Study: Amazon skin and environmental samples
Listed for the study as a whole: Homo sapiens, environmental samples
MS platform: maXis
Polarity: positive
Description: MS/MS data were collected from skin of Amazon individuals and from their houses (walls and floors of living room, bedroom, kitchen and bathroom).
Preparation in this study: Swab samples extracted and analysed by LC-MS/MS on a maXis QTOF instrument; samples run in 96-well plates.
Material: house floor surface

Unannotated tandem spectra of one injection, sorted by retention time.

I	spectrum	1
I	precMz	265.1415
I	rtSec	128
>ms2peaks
265.142|1.000
249.151|0.717
192.094|0.395
165.096|0.356
214.105|0.356
131.095|0.346
255.141|0.332
161.097|0.322
126.045|0.312
125.098|0.307
192.047|0.307
224.050|0.302
157.053|0.288
171.089|0.268
187.082|0.268
246.967|0.268
261.075|0.268
263.238|0.268
189.061|0.263
163.115|0.259
206.991|0.259
207.023|0.259
248.165|0.259
257.072|0.259
144.961|0.249
159.028|0.249
201.127|0.249
248.108|0.249
161.128|0.244
207.100|0.244
214.012|0.244
241.048|0.244
247.186|0.244
225.131|0.239
117.071|0.229
206.017|0.229
END

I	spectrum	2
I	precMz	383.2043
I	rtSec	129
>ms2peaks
223.094|1.000
225.109|0.951
181.085|0.428
183.100|0.420
209.078|0.228
225.074|0.177
197.119|0.171
175.085|0.164
181.054|0.160
224.097|0.160
205.040|0.154
264.129|0.154
167.105|0.149
132.104|0.145
196.068|0.145
199.095|0.141
250.142|0.141
324.139|0.134
187.065|0.132
212.094|0.132
223.054|0.130
224.031|0.130
151.114|0.128
237.113|0.128
208.091|0.126
225.036|0.126
256.015|0.126
321.068|0.124
363.155|0.124
127.071|0.122
137.056|0.122
177.021|0.122
209.125|0.119
211.089|0.119
322.209|0.119
288.072|0.117
END

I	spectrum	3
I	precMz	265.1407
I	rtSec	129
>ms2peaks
265.143|1.000
139.081|0.360
128.055|0.320
183.170|0.312
206.137|0.300
208.088|0.300
229.115|0.276
130.054|0.272
141.060|0.264
205.131|0.264
139.111|0.256
214.125|0.252
177.095|0.248
188.089|0.248
194.096|0.248
248.052|0.248
189.129|0.244
203.145|0.232
189.091|0.224
209.116|0.224
110.093|0.216
137.065|0.212
133.082|0.208
179.000|0.208
129.094|0.204
183.095|0.204
197.024|0.204
235.088|0.204
249.142|0.204
208.143|0.200
198.083|0.196
153.124|0.192
263.089|0.192
247.129|0.188
171.117|0.184
178.075|0.184
END

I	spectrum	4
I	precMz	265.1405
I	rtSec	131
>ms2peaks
265.139|1.000
99.044|0.399
247.128|0.330
249.149|0.271
137.067|0.264
187.033|0.243
166.081|0.240
169.004|0.236
241.054|0.233
168.973|0.226
221.045|0.226
235.097|0.226
249.111|0.222
183.119|0.219
205.125|0.219
189.135|0.208
121.097|0.205
236.110|0.205
237.790|0.205
130.047|0.201
172.070|0.198
197.115|0.198
241.100|0.198
249.025|0.198
81.073|0.194
197.052|0.194
247.161|0.191
180.065|0.181
229.125|0.181
164.109|0.177
169.103|0.177
209.079|0.177
209.957|0.177
218.079|0.177
159.083|0.174
129.090|0.170
END

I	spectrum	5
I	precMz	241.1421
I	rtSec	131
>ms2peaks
241.141|1.000
153.093|0.856
225.150|0.839
125.094|0.813
192.082|0.813
219.070|0.780
149.096|0.729
186.047|0.669
218.041|0.610
230.044|0.585
233.114|0.585
139.076|0.568
210.060|0.551
111.050|0.542
126.953|0.525
199.097|0.525
207.106|0.508
207.139|0.491
155.070|0.483
177.056|0.483
223.060|0.483
140.117|0.475
183.098|0.475
239.135|0.466
129.056|0.458
197.046|0.458
224.091|0.458
181.082|0.449
195.072|0.449
99.044|0.441
198.113|0.441
97.063|0.432
135.082|0.432
222.989|0.432
225.101|0.432
171.018|0.424
END

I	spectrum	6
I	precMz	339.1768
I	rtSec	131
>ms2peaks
181.085|1.000
183.099|0.776
195.070|0.177
136.080|0.172
337.194|0.168
165.089|0.145
208.111|0.145
115.034|0.143
183.154|0.138
199.019|0.138
187.106|0.136
99.117|0.134
176.091|0.134
225.104|0.128
196.999|0.125
266.061|0.125
118.044|0.121
205.128|0.121
121.106|0.119
169.036|0.117
306.139|0.117
143.109|0.115
280.018|0.115
251.117|0.113
253.115|0.113
321.136|0.113
169.100|0.111
173.073|0.111
174.063|0.111
193.048|0.111
313.089|0.111
203.052|0.109
223.093|0.109
99.044|0.106
157.081|0.106
102.060|0.104
END

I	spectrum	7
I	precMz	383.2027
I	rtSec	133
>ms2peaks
223.095|1.000
225.110|0.604
181.084|0.371
183.099|0.366
209.076|0.335
219.161|0.182
221.093|0.174
151.116|0.171
348.147|0.164
115.115|0.161
246.767|0.159
224.098|0.156
181.054|0.151
217.079|0.151
381.190|0.148
190.101|0.146
227.090|0.146
161.052|0.143
177.090|0.143
197.063|0.143
209.111|0.143
191.081|0.141
226.108|0.141
293.189|0.141
329.158|0.141
197.085|0.138
200.007|0.138
162.066|0.135
144.131|0.133
204.090|0.133
228.127|0.133
267.135|0.133
195.067|0.130
367.135|0.128
337.101|0.125
229.119|0.123
END

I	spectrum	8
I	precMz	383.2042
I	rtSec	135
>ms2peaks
223.093|1.000
225.107|0.891
183.101|0.628
181.082|0.623
209.076|0.449
224.098|0.418
193.082|0.363
221.079|0.320
195.097|0.274
298.119|0.236
195.065|0.233
364.261|0.225
275.093|0.222
210.095|0.219
235.058|0.205
323.234|0.202
237.040|0.196
199.088|0.187
299.022|0.187
169.083|0.182
225.062|0.179
226.012|0.179
261.091|0.179
114.094|0.176
251.130|0.173
173.120|0.170
244.110|0.167
227.023|0.164
227.125|0.164
247.056|0.161
361.096|0.161
215.074|0.158
226.112|0.158
159.106|0.156
241.099|0.156
206.134|0.153
END

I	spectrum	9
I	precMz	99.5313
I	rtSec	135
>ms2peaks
87.005|1.000
83.049|0.509
87.045|0.109
87.090|0.100
END

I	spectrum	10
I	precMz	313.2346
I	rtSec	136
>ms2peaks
313.236|1.000
183.098|0.365
181.085|0.273
151.067|0.172
211.177|0.161
225.098|0.158
189.080|0.156
110.063|0.154
167.064|0.151
236.095|0.151
226.081|0.147
263.070|0.147
219.061|0.145
233.108|0.145
242.055|0.145
185.075|0.142
273.098|0.142
181.121|0.138
185.040|0.135
173.013|0.133
205.062|0.128
97.065|0.126
107.050|0.124
206.094|0.124
295.194|0.124
311.140|0.117
133.100|0.115
228.082|0.115
169.118|0.112
130.158|0.108
198.077|0.108
125.094|0.106
136.117|0.106
179.109|0.106
187.098|0.106
289.159|0.106
END

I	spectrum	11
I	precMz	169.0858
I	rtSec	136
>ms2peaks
169.084|1.000
141.054|0.331
151.079|0.307
109.067|0.273
116.053|0.252
152.087|0.252
111.045|0.243
126.063|0.240
151.112|0.225
150.036|0.222
95.088|0.219
93.033|0.204
97.992|0.204
97.065|0.201
99.042|0.198
153.083|0.198
111.080|0.185
145.040|0.185
81.068|0.182
109.029|0.179
121.042|0.179
99.078|0.173
107.050|0.173
126.034|0.167
141.093|0.167
142.171|0.167
137.053|0.161
139.985|0.158
156.999|0.158
107.961|0.155
142.055|0.155
121.970|0.152
110.036|0.149
133.061|0.149
112.047|0.146
144.053|0.131
END

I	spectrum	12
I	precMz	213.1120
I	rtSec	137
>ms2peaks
213.108|1.000
195.103|0.605
153.091|0.529
155.070|0.516
155.105|0.511
95.048|0.439
169.083|0.390
194.138|0.359
129.092|0.350
107.088|0.323
110.101|0.314
151.072|0.314
93.072|0.296
139.116|0.292
177.048|0.292
115.107|0.287
179.112|0.287
183.087|0.282
195.142|0.282
97.061|0.278
111.084|0.278
192.067|0.269
195.034|0.269
108.025|0.260
135.078|0.260
156.111|0.260
183.068|0.260
171.984|0.256
190.998|0.251
154.122|0.247
166.127|0.247
149.093|0.242
107.050|0.238
140.058|0.238
94.063|0.229
132.015|0.229
END

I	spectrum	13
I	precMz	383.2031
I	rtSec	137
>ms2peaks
223.096|1.000
225.110|0.922
181.083|0.439
183.101|0.340
212.085|0.295
226.115|0.292
184.104|0.276
243.058|0.243
209.078|0.226
197.078|0.170
217.088|0.165
222.079|0.158
255.042|0.158
257.049|0.158
227.095|0.156
345.046|0.153
173.117|0.151
195.057|0.151
209.113|0.144
195.011|0.141
239.049|0.139
195.100|0.137
306.090|0.134
359.119|0.134
223.058|0.132
288.123|0.132
367.185|0.132
194.085|0.130
183.063|0.127
237.037|0.127
158.995|0.125
225.070|0.125
192.000|0.123
224.093|0.123
140.067|0.120
199.096|0.120
END

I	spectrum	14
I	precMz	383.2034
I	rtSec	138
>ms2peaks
223.094|1.000
225.109|0.843
183.100|0.621
181.084|0.533
209.081|0.412
169.082|0.270
226.107|0.270
211.096|0.245
253.103|0.245
161.065|0.202
347.212|0.179
185.083|0.174
205.060|0.174
203.046|0.169
207.100|0.167
227.099|0.167
170.053|0.164
270.094|0.164
213.120|0.159
224.101|0.157
194.058|0.151
213.097|0.149
221.085|0.149
250.062|0.149
128.059|0.146
199.088|0.146
207.143|0.146
143.074|0.144
165.084|0.141
201.127|0.141
367.162|0.141
163.059|0.139
205.079|0.139
251.127|0.139
222.037|0.136
136.040|0.134
END

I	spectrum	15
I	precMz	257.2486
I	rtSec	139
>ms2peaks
257.252|1.000
121.102|0.412
155.069|0.288
132.043|0.285
95.089|0.277
91.064|0.266
151.120|0.259
223.057|0.240
123.043|0.236
181.126|0.236
249.071|0.236
133.084|0.232
199.101|0.229
213.044|0.229
221.155|0.229
158.002|0.225
129.056|0.221
149.078|0.221
153.043|0.221
247.145|0.221
111.083|0.217
196.179|0.217
159.143|0.214
154.053|0.210
181.085|0.210
220.110|0.210
125.098|0.206
114.058|0.202
197.138|0.202
201.187|0.202
139.006|0.198
159.079|0.198
101.058|0.195
117.091|0.195
193.090|0.195
213.111|0.195
END

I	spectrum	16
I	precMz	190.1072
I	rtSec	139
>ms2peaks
130.089|1.000
167.979|0.814
149.966|0.663
125.096|0.618
171.102|0.556
181.059|0.540
127.074|0.517
190.104|0.506
155.064|0.472
153.087|0.416
168.093|0.410
136.112|0.405
170.092|0.405
87.044|0.399
149.950|0.399
111.083|0.393
145.083|0.393
113.100|0.376
180.073|0.376
171.992|0.371
128.068|0.365
155.124|0.365
173.082|0.365
83.087|0.360
130.122|0.360
154.122|0.354
147.113|0.348
116.060|0.343
171.034|0.343
100.115|0.337
174.108|0.337
131.091|0.315
85.061|0.309
175.097|0.309
187.033|0.309
104.031|0.303
END

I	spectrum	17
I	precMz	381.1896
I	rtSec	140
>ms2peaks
223.094|1.000
183.099|0.373
221.079|0.266
209.078|0.246
181.084|0.199
379.213|0.164
225.110|0.162
304.076|0.149
251.127|0.143
283.087|0.123
251.099|0.115
208.051|0.113
209.016|0.110
224.094|0.107
303.203|0.107
159.048|0.105
319.108|0.105
196.879|0.102
125.038|0.100
363.306|0.100
163.057|0.099
223.140|0.099
143.109|0.097
364.144|0.097
181.048|0.096
197.130|0.096
236.083|0.096
317.102|0.096
173.136|0.094
212.088|0.094
216.096|0.094
237.120|0.094
266.074|0.094
195.061|0.092
231.046|0.092
139.107|0.091
END

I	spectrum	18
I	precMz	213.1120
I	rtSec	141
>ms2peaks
213.110|1.000
195.103|0.406
169.116|0.331
125.992|0.313
155.069|0.284
130.031|0.270
159.033|0.259
179.072|0.259
97.067|0.252
180.076|0.248
155.107|0.237
127.042|0.230
177.069|0.230
126.098|0.227
171.068|0.227
149.095|0.219
155.131|0.216
95.050|0.212
111.044|0.212
121.064|0.209
177.096|0.209
161.030|0.205
163.039|0.201
127.071|0.198
171.104|0.198
135.117|0.194
197.081|0.194
96.053|0.191
154.100|0.187
189.058|0.183
206.069|0.180
163.077|0.173
167.108|0.173
169.086|0.173
137.093|0.166
157.982|0.166
END

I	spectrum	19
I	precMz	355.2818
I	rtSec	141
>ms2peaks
355.281|1.000
183.100|0.393
195.097|0.380
181.086|0.298
223.096|0.254
195.064|0.227
345.204|0.198
183.039|0.193
197.077|0.190
193.051|0.185
199.097|0.183
152.059|0.181
115.043|0.178
156.081|0.178
233.087|0.178
316.684|0.173
196.101|0.171
241.014|0.168
269.151|0.166
193.095|0.161
107.083|0.159
170.079|0.156
224.097|0.156
243.015|0.156
121.099|0.149
168.065|0.149
171.099|0.149
264.164|0.149
353.162|0.146
179.117|0.144
183.197|0.144
155.104|0.141
187.006|0.141
196.082|0.141
230.110|0.141
119.084|0.137
END

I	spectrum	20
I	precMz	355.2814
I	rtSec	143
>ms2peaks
355.282|1.000
183.100|0.360
353.096|0.255
195.103|0.241
197.082|0.212
179.080|0.202
190.145|0.190
278.125|0.190
353.151|0.182
206.080|0.180
87.044|0.175
97.063|0.170
137.100|0.165
179.151|0.161
321.170|0.161
129.051|0.158
186.072|0.158
229.074|0.158
264.109|0.158
309.078|0.158
289.143|0.156
299.087|0.156
339.016|0.156
101.056|0.153
195.074|0.153
317.133|0.151
198.141|0.148
208.126|0.148
121.086|0.146
169.116|0.146
175.122|0.144
181.997|0.144
199.089|0.144
209.076|0.144
99.044|0.141
164.065|0.141
END

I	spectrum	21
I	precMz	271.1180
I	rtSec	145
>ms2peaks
271.118|1.000
228.115|0.244
226.105|0.231
225.152|0.225
253.128|0.199
139.113|0.172
249.083|0.159
151.116|0.157
253.050|0.153
241.088|0.150
107.048|0.146
99.044|0.144
204.081|0.144
244.064|0.144
227.101|0.142
107.083|0.140
231.037|0.140
252.120|0.140
183.071|0.138
147.080|0.133
170.055|0.133
183.146|0.133
125.096|0.129
169.104|0.129
190.093|0.129
210.155|0.129
216.081|0.129
240.999|0.129
172.068|0.127
197.040|0.127
109.065|0.125
160.989|0.125
213.094|0.125
233.063|0.125
116.107|0.123
123.003|0.123
END

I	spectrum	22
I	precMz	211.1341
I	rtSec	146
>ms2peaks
193.121|1.000
169.120|0.929
109.066|0.742
151.112|0.604
153.091|0.566
177.092|0.549
125.060|0.533
133.100|0.527
181.003|0.517
208.117|0.489
167.070|0.483
147.080|0.478
194.052|0.472
171.105|0.434
138.042|0.428
146.040|0.423
175.120|0.417
194.124|0.417
100.049|0.401
169.088|0.363
121.030|0.357
169.043|0.352
95.086|0.346
170.120|0.346
121.067|0.341
97.104|0.335
182.074|0.335
177.898|0.330
181.089|0.330
189.094|0.330
95.049|0.324
123.079|0.324
195.102|0.324
111.084|0.319
99.039|0.313
140.046|0.313
END

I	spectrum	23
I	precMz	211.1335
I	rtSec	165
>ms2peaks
211.135|1.000
99.044|0.527
153.091|0.449
95.049|0.387
169.121|0.313
151.111|0.274
135.081|0.268
195.105|0.194
193.123|0.177
109.064|0.164
194.084|0.145
119.086|0.139
149.022|0.139
175.113|0.138
165.090|0.125
194.125|0.125
136.088|0.123
93.070|0.120
133.098|0.119
165.127|0.119
107.087|0.110
171.091|0.102
111.079|0.101
150.099|0.099
154.099|0.096
152.118|0.094
127.015|0.093
124.091|0.091
150.070|0.091
192.998|0.091
113.098|0.089
165.056|0.089
167.069|0.084
95.085|0.083
183.134|0.083
149.056|0.082
END

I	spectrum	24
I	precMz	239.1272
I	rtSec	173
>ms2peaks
239.125|1.000
177.090|0.542
223.134|0.539
137.093|0.473
119.086|0.462
123.083|0.462
141.094|0.443
99.045|0.432
163.075|0.429
182.090|0.370
191.144|0.370
221.115|0.366
95.083|0.352
221.094|0.348
165.092|0.341
221.077|0.326
124.117|0.308
155.074|0.278
137.056|0.264
180.103|0.260
183.030|0.256
111.083|0.253
175.119|0.253
235.094|0.253
143.110|0.249
193.086|0.249
203.104|0.249
121.100|0.245
172.070|0.245
222.161|0.242
129.056|0.238
163.112|0.238
203.072|0.238
95.051|0.231
101.057|0.231
109.067|0.231
END

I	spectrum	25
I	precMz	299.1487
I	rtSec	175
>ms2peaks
116.109|1.000
281.137|0.966
265.147|0.852
299.152|0.627
191.106|0.581
203.071|0.555
209.113|0.551
185.100|0.546
245.113|0.530
297.166|0.500
283.156|0.496
151.077|0.483
95.048|0.445
263.133|0.441
247.138|0.437
157.097|0.415
169.122|0.381
82.074|0.365
137.058|0.347
235.132|0.343
135.080|0.339
109.068|0.335
167.104|0.331
241.156|0.326
99.043|0.322
185.134|0.318
142.044|0.313
147.080|0.313
153.092|0.313
141.094|0.309
153.066|0.309
107.049|0.301
111.083|0.297
183.103|0.297
204.053|0.297
150.092|0.292
END

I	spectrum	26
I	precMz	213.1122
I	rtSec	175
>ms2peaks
213.110|1.000
195.100|0.817
107.086|0.793
153.091|0.761
155.107|0.594
121.102|0.446
177.091|0.442
149.061|0.363
102.058|0.343
167.071|0.319
95.085|0.303
151.041|0.303
196.136|0.303
96.092|0.295
202.084|0.295
149.107|0.283
151.072|0.283
139.053|0.275
193.095|0.275
124.088|0.271
166.104|0.271
154.121|0.267
169.124|0.259
84.054|0.251
119.049|0.251
177.127|0.251
161.065|0.247
167.108|0.247
142.070|0.239
168.114|0.239
141.093|0.235
159.111|0.235
173.078|0.235
197.104|0.235
197.121|0.235
100.047|0.231
END

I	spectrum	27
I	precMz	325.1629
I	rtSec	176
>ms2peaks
325.161|1.000
323.147|0.506
151.076|0.295
289.175|0.251
165.090|0.248
241.150|0.238
236.103|0.227
248.118|0.224
103.040|0.217
220.115|0.217
181.123|0.212
273.151|0.212
173.073|0.206
136.118|0.204
197.131|0.204
107.048|0.201
163.063|0.198
165.048|0.198
149.096|0.196
244.113|0.196
167.108|0.191
249.115|0.191
123.083|0.185
206.009|0.183
225.048|0.180
263.162|0.180
99.046|0.175
141.090|0.175
209.087|0.175
245.099|0.175
285.087|0.175
309.172|0.175
149.138|0.172
209.118|0.172
131.083|0.170
137.060|0.170
END

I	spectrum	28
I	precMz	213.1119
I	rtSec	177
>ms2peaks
195.099|1.000
167.070|0.627
213.110|0.627
154.127|0.597
107.048|0.527
153.089|0.522
155.105|0.518
168.107|0.492
179.102|0.488
177.125|0.463
177.093|0.458
167.110|0.433
102.068|0.418
202.090|0.403
175.033|0.383
137.095|0.368
127.110|0.348
93.071|0.343
95.087|0.343
111.115|0.338
139.077|0.333
151.107|0.323
164.084|0.318
196.144|0.318
131.055|0.313
97.063|0.308
150.028|0.308
131.083|0.303
197.093|0.299
155.073|0.289
163.074|0.289
170.105|0.284
199.024|0.274
200.077|0.269
107.087|0.264
124.106|0.264
END

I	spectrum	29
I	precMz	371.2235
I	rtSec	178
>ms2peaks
371.226|1.000
89.059|0.629
191.143|0.522
369.225|0.456
137.095|0.416
133.088|0.372
209.079|0.296
209.157|0.276
177.108|0.235
327.203|0.219
149.134|0.210
197.073|0.201
131.083|0.195
127.114|0.192
135.080|0.184
167.106|0.182
134.088|0.177
169.087|0.173
178.118|0.172
127.038|0.164
151.112|0.159
225.107|0.159
183.102|0.157
337.165|0.155
124.089|0.151
184.097|0.150
193.126|0.148
171.084|0.146
251.067|0.146
221.127|0.144
276.113|0.137
210.162|0.135
220.065|0.135
289.214|0.135
177.066|0.131
142.089|0.130
END

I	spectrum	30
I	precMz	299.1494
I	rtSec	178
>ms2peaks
299.146|1.000
281.140|0.799
265.143|0.794
153.088|0.780
203.070|0.771
297.167|0.696
262.111|0.678
97.064|0.654
199.096|0.575
99.044|0.570
99.077|0.570
175.114|0.514
281.176|0.509
209.115|0.505
263.167|0.467
291.117|0.463
297.131|0.458
137.062|0.444
167.067|0.435
263.128|0.411
205.126|0.406
297.201|0.383
221.115|0.369
123.084|0.365
151.076|0.355
214.079|0.355
110.036|0.341
137.102|0.341
258.125|0.336
281.240|0.336
125.097|0.332
247.129|0.332
228.127|0.327
167.107|0.323
279.090|0.323
114.096|0.318
END
